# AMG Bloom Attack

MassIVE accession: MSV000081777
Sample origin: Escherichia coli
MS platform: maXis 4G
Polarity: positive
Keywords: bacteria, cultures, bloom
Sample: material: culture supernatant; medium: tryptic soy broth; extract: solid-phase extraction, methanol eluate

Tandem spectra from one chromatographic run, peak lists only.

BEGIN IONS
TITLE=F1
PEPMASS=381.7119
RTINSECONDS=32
84.043 8
84.080 12
86.095 2
91.053 12
101.069 4
110.070 4
119.048 12
128.081 4
129.065 4
129.101 28
136.075 100
137.078 8
147.043 8
156.075 2
181.097 13
215.139 21
239.151 9
240.134 8
257.124 3
257.162 4
291.170 2
292.129 6
300.180 3
343.233 3
364.685 3
373.198 4
380.197 3
381.712 5
END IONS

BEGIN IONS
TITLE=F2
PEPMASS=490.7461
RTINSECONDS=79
84.044 3
84.079 3
110.070 9
116.070 11
120.079 5
129.102 7
176.118 2
217.134 5
235.117 2
244.130 8
245.130 6
261.124 3
341.181 5
360.688 100
361.189 40
361.690 8
488.252 5
END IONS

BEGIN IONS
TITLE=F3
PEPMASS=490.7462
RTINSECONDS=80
84.043 3
84.080 3
110.070 10
116.070 12
120.079 6
129.101 9
217.133 5
244.129 9
245.128 6
261.124 5
303.156 3
341.181 6
360.688 100
361.189 40
361.691 8
488.251 6
END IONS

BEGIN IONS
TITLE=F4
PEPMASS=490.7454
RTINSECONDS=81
84.043 5
84.079 4
86.096 2
110.070 14
116.069 13
120.079 6
129.101 9
147.076 2
176.118 3
217.133 4
226.117 2
244.127 9
245.129 6
261.122 4
341.181 7
360.687 100
361.189 41
361.689 9
488.249 6
END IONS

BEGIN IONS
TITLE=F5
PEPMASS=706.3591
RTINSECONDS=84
101.070 2
110.070 6
155.092 6
207.122 4
217.118 17
235.119 9
249.097 4
259.134 3
266.124 12
314.171 18
315.169 3
363.177 7
391.172 2
419.717 2
468.244 2
500.234 3
576.300 100
576.803 61
577.303 24
577.803 5
628.295 3
END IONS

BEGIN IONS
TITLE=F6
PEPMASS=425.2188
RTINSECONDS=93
84.080 15
104.051 7
110.070 45
120.081 5
129.101 15
130.086 7
136.075 9
147.113 11
217.132 5
240.126 8
244.165 44
245.127 5
245.164 5
261.124 37
262.127 5
266.160 8
298.156 6
312.151 6
324.663 6
328.693 9
329.198 5
338.848 100
339.180 35
371.690 11
377.194 6
385.686 9
386.190 5
391.232 7
END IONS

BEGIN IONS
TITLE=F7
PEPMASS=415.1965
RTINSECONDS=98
76.039 4
86.095 4
91.052 6
110.070 5
119.049 10
129.102 3
136.075 100
137.077 8
157.096 5
185.092 4
213.124 3
214.127 4
215.127 3
222.078 3
227.114 22
239.104 14
244.140 14
273.144 6
282.148 5
287.142 5
296.148 4
338.854 4
354.678 5
355.179 4
363.684 7
379.206 4
407.206 12
408.205 4
END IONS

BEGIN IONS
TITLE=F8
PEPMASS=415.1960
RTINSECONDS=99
76.038 7
84.081 2
86.095 5
91.052 6
110.071 6
112.086 3
119.048 3
136.075 100
137.077 11
138.068 2
157.095 2
185.094 5
187.110 2
213.125 2
215.131 4
227.114 29
239.102 12
244.140 9
260.139 2
273.146 5
275.156 2
282.156 3
287.144 4
296.149 5
354.677 3
363.683 5
379.211 4
407.207 12
END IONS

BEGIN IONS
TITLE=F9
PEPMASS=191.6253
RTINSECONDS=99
83.059 4
86.095 62
87.098 2
93.044 4
95.062 4
110.070 100
111.071 2
121.037 2
123.094 2
132.098 2
135.093 5
138.062 4
150.113 5
156.077 2
166.065 4
168.092 2
177.052 2
END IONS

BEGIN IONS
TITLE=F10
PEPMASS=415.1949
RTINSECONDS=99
76.038 6
86.095 4
91.053 5
110.068 4
119.048 6
129.100 5
136.075 100
137.078 9
185.091 4
185.106 4
187.107 5
209.101 4
213.122 3
214.126 6
215.132 3
222.075 3
227.112 17
239.101 12
244.139 11
273.145 5
282.148 6
287.140 4
296.149 6
354.676 6
355.173 3
363.680 5
379.206 5
407.203 13
END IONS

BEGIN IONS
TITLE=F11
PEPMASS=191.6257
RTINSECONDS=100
82.052 3
83.058 3
86.095 100
87.099 5
93.046 6
110.070 100
111.072 4
132.101 3
135.089 8
138.065 9
156.074 4
166.060 8
177.055 5
178.134 6
END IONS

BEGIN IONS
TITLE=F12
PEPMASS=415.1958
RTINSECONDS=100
76.038 5
84.080 4
86.096 5
91.053 8
110.070 9
119.048 14
136.074 100
137.077 10
185.094 3
204.104 3
209.105 4
213.124 3
215.131 5
227.115 23
239.101 9
244.141 10
273.143 6
275.153 3
282.150 4
287.143 4
338.848 6
354.676 6
355.171 3
363.682 5
377.680 3
379.211 5
407.206 10
408.206 3
END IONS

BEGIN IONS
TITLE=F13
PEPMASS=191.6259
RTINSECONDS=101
81.048 3
82.051 4
83.059 9
86.096 100
87.099 15
93.042 5
110.070 95
111.066 4
125.967 2
126.077 3
127.971 3
132.083 2
132.103 5
135.092 7
138.111 3
139.050 2
155.115 3
156.076 7
156.097 4
166.059 11
167.061 3
170.083 3
174.070 3
177.052 2
178.061 3
178.135 5
END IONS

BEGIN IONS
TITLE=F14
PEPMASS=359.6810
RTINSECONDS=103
84.043 20
84.077 16
86.094 26
104.050 22
106.047 55
110.068 17
112.085 11
129.101 18
136.076 16
137.072 12
183.123 19
183.149 14
188.095 75
195.147 17
197.125 9
200.149 32
202.093 30
203.119 9
213.085 23
244.166 12
255.109 13
272.135 100
273.139 17
293.161 9
301.672 10
315.179 83
316.179 21
350.678 10
END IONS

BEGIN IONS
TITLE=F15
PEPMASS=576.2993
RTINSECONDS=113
110.070 28
120.047 18
120.080 14
148.042 9
155.091 19
185.091 9
207.124 7
217.120 30
226.118 10
229.154 29
235.119 15
245.127 30
249.098 10
266.124 24
314.171 100
315.170 18
331.160 21
332.125 10
350.138 35
363.176 14
376.189 20
419.718 29
420.220 15
428.212 26
468.247 13
468.744 9
573.313 7
576.295 73
END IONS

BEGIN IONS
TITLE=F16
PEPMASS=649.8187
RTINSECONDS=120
110.070 9
155.092 5
165.076 5
166.060 5
193.107 7
204.078 5
207.123 9
217.117 37
221.102 19
235.118 16
266.125 7
276.108 5
285.100 16
294.121 4
310.142 9
314.171 100
315.173 17
349.160 9
363.176 8
388.167 6
413.159 16
493.235 19
493.738 11
524.307 6
541.763 11
542.265 8
617.815 5
649.818 90
END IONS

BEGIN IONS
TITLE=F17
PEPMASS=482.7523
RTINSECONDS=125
84.043 7
84.080 13
110.072 16
120.079 8
129.100 7
130.052 8
130.060 8
136.074 14
147.076 26
153.101 9
173.092 13
210.114 7
221.105 8
227.106 9
233.129 5
237.123 7
244.129 100
245.132 15
246.133 7
261.123 5
270.145 62
271.146 13
280.165 8
288.135 5
382.684 8
383.189 6
444.715 7
480.255 5
END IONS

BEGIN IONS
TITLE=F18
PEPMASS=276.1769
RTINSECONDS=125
84.042 9
84.078 24
86.095 84
87.098 7
110.069 15
119.048 6
120.079 100
121.082 14
129.100 42
136.073 11
147.112 27
148.115 7
156.077 9
158.058 6
186.095 6
187.099 6
197.124 6
201.135 7
213.110 8
217.134 21
218.136 7
226.155 22
227.161 8
231.115 15
244.165 49
245.161 7
259.106 28
261.160 8
END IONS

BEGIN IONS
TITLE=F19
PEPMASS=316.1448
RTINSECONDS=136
84.037 32
84.074 23
86.089 19
101.064 6
102.047 14
104.045 22
112.079 20
115.079 6
120.071 25
129.093 42
130.041 30
147.066 13
180.096 6
183.112 16
183.134 7
188.082 23
200.137 24
202.075 6
213.072 12
222.110 9
227.095 15
229.140 35
230.140 6
240.117 16
241.121 6
255.093 8
272.117 100
273.122 10
END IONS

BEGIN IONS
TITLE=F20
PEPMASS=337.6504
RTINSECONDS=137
84.036 7
115.075 2
130.038 17
136.063 12
143.105 80
144.108 6
147.063 21
171.097 18
227.083 12
233.108 21
234.112 3
244.108 100
245.111 12
261.101 14
268.144 5
END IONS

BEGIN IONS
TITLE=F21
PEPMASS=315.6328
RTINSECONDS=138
84.035 55
84.071 50
86.087 22
101.059 9
102.043 22
104.040 10
110.059 20
112.074 8
115.072 13
116.057 10
120.067 62
127.073 19
129.087 100
130.036 52
130.092 9
147.061 21
183.132 11
188.052 13
200.128 9
222.101 10
227.079 16
229.132 20
240.110 29
241.108 11
244.105 11
255.079 10
272.107 33
302.118 53
END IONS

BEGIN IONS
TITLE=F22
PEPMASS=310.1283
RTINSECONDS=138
84.069 14
104.039 80
105.040 4
106.034 4
120.064 15
129.085 10
130.070 12
147.094 16
199.090 4
217.106 14
226.127 9
244.135 100
245.102 12
245.134 12
286.131 9
300.132 3
310.128 4
END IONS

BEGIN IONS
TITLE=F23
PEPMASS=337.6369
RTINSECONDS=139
84.032 7
86.084 5
101.057 2
115.072 2
120.066 4
130.033 17
136.058 12
143.099 70
144.101 5
147.057 21
171.091 18
227.074 11
229.124 3
233.099 20
234.101 2
244.098 100
245.101 12
261.089 13
262.093 3
268.132 3
END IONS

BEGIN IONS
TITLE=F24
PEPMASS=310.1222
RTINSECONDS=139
84.067 15
86.083 2
101.092 2
104.037 86
105.039 3
106.032 4
116.052 4
120.063 13
129.082 10
130.066 8
147.091 17
199.087 5
201.075 3
217.102 16
226.122 8
244.130 100
245.112 14
245.128 14
251.085 2
286.124 10
300.127 2
310.125 3
END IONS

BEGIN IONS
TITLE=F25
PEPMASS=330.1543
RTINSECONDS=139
84.067 6
86.083 39
104.037 13
118.068 10
120.062 4
128.087 100
129.087 10
157.111 7
167.092 7
169.109 3
171.087 4
173.101 4
175.064 7
175.081 6
183.121 6
185.101 14
185.137 23
195.084 14
203.055 6
211.114 5
213.092 27
213.128 14
214.093 4
217.086 32
217.122 4
244.130 9
284.155 6
330.152 22
END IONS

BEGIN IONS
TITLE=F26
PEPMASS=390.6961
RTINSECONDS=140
84.031 5
84.068 46
86.083 11
101.091 4
110.055 3
115.069 4
120.061 3
129.082 17
130.031 9
138.108 5
147.054 27
169.109 6
181.106 8
183.122 26
197.099 5
197.134 6
198.098 3
200.147 4
211.113 10
227.069 11
228.138 4
244.093 100
245.096 10
310.166 4
313.215 3
323.196 6
341.169 7
341.205 12
END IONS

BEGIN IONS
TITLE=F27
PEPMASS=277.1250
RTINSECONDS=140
84.029 49
84.065 13
86.081 81
87.084 4
98.043 7
101.052 7
102.036 7
115.066 12
116.050 4
129.079 7
130.028 52
131.027 4
136.053 5
137.048 5
147.052 26
169.104 21
183.119 41
190.106 11
197.095 19
198.100 4
211.108 100
212.112 10
215.106 5
227.065 30
228.067 5
241.116 4
244.089 64
245.091 9
END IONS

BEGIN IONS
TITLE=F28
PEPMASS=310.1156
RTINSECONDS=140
84.029 9
84.065 25
86.080 13
104.034 93
106.031 7
116.051 29
120.060 29
129.079 11
130.028 11
130.063 8
147.087 18
151.060 6
154.070 5
155.092 4
165.087 4
199.085 4
201.091 5
212.105 5
217.097 19
226.119 7
238.090 6
244.124 100
245.091 12
245.124 11
246.131 4
251.079 8
279.068 10
286.118 13
END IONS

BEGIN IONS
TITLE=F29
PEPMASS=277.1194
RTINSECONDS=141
84.027 56
86.079 88
87.084 9
101.051 8
107.027 21
110.050 13
112.089 9
115.064 10
116.048 7
116.065 8
120.057 100
130.026 56
131.024 7
136.050 64
147.048 21
169.104 17
171.082 13
183.114 56
190.102 12
197.094 18
204.100 7
211.105 94
212.108 18
227.061 26
244.085 40
244.120 20
245.088 14
249.112 19
END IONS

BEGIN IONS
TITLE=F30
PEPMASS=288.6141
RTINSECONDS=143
83.040 2
86.076 25
93.023 2
95.038 3
110.045 100
111.048 6
116.044 79
117.046 4
138.034 4
161.072 4
178.093 24
183.107 3
206.082 3
223.105 40
224.108 5
251.094 49
252.097 7
END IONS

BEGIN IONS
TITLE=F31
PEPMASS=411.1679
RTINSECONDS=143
83.041 4
86.076 4
98.073 5
112.086 7
113.045 2
116.044 7
139.091 13
141.106 5
153.067 28
154.070 2
167.079 10
169.095 18
181.056 7
195.069 17
196.071 2
197.084 31
198.088 2
215.090 100
216.093 8
294.115 5
298.109 51
299.112 6
342.129 2
365.173 4
411.169 28
END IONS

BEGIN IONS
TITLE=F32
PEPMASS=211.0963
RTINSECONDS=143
86.076 9
87.079 1
98.037 4
114.065 5
127.058 1
138.096 5
139.098 1
153.030 2
154.038 12
155.042 1
155.120 3
166.086 1
183.108 11
184.111 1
194.074 1
211.096 100
END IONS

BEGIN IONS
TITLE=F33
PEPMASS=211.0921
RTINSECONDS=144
86.074 10
98.035 4
114.062 3
127.054 1
138.093 5
153.027 1
154.035 9
155.041 1
155.115 3
183.104 10
184.107 1
194.070 1
211.092 100
END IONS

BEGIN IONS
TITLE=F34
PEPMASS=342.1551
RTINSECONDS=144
86.074 12
183.105 13
211.092 13
212.094 2
229.098 100
230.102 11
342.155 25
END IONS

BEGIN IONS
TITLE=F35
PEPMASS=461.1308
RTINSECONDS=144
101.045 2
110.043 6
157.058 11
178.090 3
205.050 14
223.100 4
229.099 100
230.102 9
233.038 5
251.089 6
END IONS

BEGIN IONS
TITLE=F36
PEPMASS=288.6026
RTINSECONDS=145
83.037 3
86.072 24
93.018 2
95.034 3
110.041 100
111.043 6
116.039 74
117.042 5
138.029 4
161.066 5
178.087 25
183.101 3
206.075 2
223.096 40
224.099 5
251.084 45
252.086 6
END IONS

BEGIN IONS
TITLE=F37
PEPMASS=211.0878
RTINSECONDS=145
86.072 12
87.079 1
98.032 3
114.060 3
127.050 1
137.030 1
138.091 4
139.092 1
153.027 1
154.033 10
155.038 1
155.112 5
183.101 12
184.100 1
185.118 1
194.070 1
211.088 100
END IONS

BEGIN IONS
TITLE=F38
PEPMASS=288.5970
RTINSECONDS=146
83.036 3
86.070 29
93.017 2
95.032 3
110.039 100
111.041 6
116.037 79
117.039 5
138.027 4
161.063 4
178.082 23
183.097 3
206.070 2
223.091 40
224.095 5
251.079 46
252.081 6
END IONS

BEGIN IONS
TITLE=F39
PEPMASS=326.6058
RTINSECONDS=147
84.018 7
86.069 32
87.072 2
101.039 2
130.009 15
147.031 21
169.082 21
170.082 3
183.094 2
185.108 41
186.111 5
191.089 4
197.068 16
198.068 2
211.080 4
213.095 18
227.033 16
244.055 100
245.058 10
310.119 13
END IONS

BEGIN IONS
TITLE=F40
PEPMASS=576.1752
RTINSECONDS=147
86.069 5
110.037 39
111.039 2
116.035 12
138.023 4
178.079 32
179.082 4
183.093 26
184.096 3
206.066 4
211.080 32
212.082 4
223.087 43
224.089 6
229.085 8
230.087 2
244.054 2
245.054 2
251.074 62
252.076 8
326.108 66
327.112 10
328.116 1
433.162 1
439.159 5
461.147 22
462.150 5
576.175 100
END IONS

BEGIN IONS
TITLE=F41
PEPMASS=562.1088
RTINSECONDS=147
104.018 12
130.043 7
141.019 3
157.045 2
175.050 7
185.032 9
203.037 7
229.080 100
230.082 11
316.030 9
334.034 2
360.079 15
361.081 3
562.109 5
END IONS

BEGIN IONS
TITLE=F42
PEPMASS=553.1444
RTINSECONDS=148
86.066 6
87.025 4
120.038 2
125.027 3
167.023 7
183.086 6
184.044 5
195.009 4
211.071 10
212.029 12
213.030 2
229.076 34
230.034 2
230.079 4
239.057 5
244.045 5
245.028 4
267.042 4
308.057 2
309.037 10
325.075 18
326.062 5
343.080 10
344.081 2
440.100 18
441.102 4
536.122 4
553.144 100
END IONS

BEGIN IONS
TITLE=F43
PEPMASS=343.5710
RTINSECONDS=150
86.062 5
112.043 16
113.027 3
115.041 2
120.034 10
127.037 11
140.026 3
142.042 32
154.037 3
155.021 10
156.034 15
157.047 7
169.043 22
183.078 5
186.063 16
197.027 9
213.004 2
214.047 39
215.051 5
216.050 3
217.050 6
229.066 100
230.069 11
243.040 3
310.078 2
311.063 11
END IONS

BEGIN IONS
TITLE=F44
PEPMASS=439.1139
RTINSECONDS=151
86.061 31
98.020 9
110.027 3
116.022 9
120.031 5
126.004 7
183.074 47
184.076 3
185.087 4
211.058 74
212.017 2
212.062 11
213.069 2
215.051 5
227.086 2
229.062 97
230.064 11
231.073 3
324.097 13
326.076 100
327.079 17
328.078 3
439.114 40
END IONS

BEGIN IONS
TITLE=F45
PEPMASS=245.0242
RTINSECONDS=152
86.057 1
91.014 1
98.017 3
120.029 28
121.030 2
125.016 1
126.022 1
130.994 1
137.011 1
148.012 1
153.001 4
154.007 32
155.011 2
172.038 5
189.058 1
200.020 1
217.041 11
218.044 2
245.024 100
END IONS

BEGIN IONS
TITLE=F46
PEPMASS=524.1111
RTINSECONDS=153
86.057 17
116.018 26
120.026 6
136.014 9
169.058 68
170.061 5
183.068 5
185.082 20
197.040 92
198.042 10
211.050 4
213.065 22
215.042 9
217.038 5
229.053 4
261.006 5
263.022 13
310.075 32
311.077 7
312.053 100
313.056 16
326.064 4
381.115 12
408.010 4
409.100 30
410.101 8
425.087 6
524.110 9
END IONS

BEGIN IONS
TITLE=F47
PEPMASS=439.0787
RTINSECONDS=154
86.054 36
98.011 5
110.016 2
116.013 22
120.023 2
125.992 3
155.004 3
183.060 46
184.064 5
185.075 4
197.033 2
209.028 2
211.041 100
212.045 9
213.056 10
229.043 35
230.044 5
296.086 3
324.070 56
325.074 10
326.049 36
327.050 6
328.062 2
342.075 3
439.078 84
END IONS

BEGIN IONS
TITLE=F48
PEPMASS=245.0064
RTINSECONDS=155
91.007 1
98.010 6
103.001 1
120.020 38
121.022 3
125.006 1
130.983 1
137.002 1
152.990 3
153.996 28
154.999 2
172.026 4
189.047 1
217.025 8
218.029 1
245.006 100
END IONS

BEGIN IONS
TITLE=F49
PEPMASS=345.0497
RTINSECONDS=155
83.019 3
86.052 28
87.054 2
95.011 2
110.015 100
111.018 6
116.012 32
137.996 6
165.978 7
178.045 31
179.048 4
183.058 8
206.027 4
211.039 6
217.041 8
223.044 53
224.045 5
229.040 69
230.044 9
233.023 2
234.007 7
251.025 89
252.027 11
261.005 2
319.055 3
324.065 3
330.029 3
END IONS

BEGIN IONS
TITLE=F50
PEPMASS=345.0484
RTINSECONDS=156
83.018 5
86.052 31
92.997 4
95.012 2
110.015 100
111.018 6
116.011 42
137.996 9
165.977 8
178.044 37
179.047 4
183.057 7
206.027 6
211.038 4
217.040 8
223.043 55
224.047 5
229.040 76
230.041 9
233.022 3
234.008 6
251.024 98
252.025 10
279.005 2
319.053 3
324.063 3
330.025 4
END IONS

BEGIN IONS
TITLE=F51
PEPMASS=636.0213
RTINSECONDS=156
86.052 5
116.011 14
120.019 25
121.022 3
136.007 18
233.011 46
233.048 11
234.013 7
234.049 2
260.992 54
261.028 7
261.995 8
278.994 10
358.033 13
359.037 2
375.999 100
377.001 22
378.003 2
489.026 3
493.033 7
521.016 12
522.019 3
636.021 9
END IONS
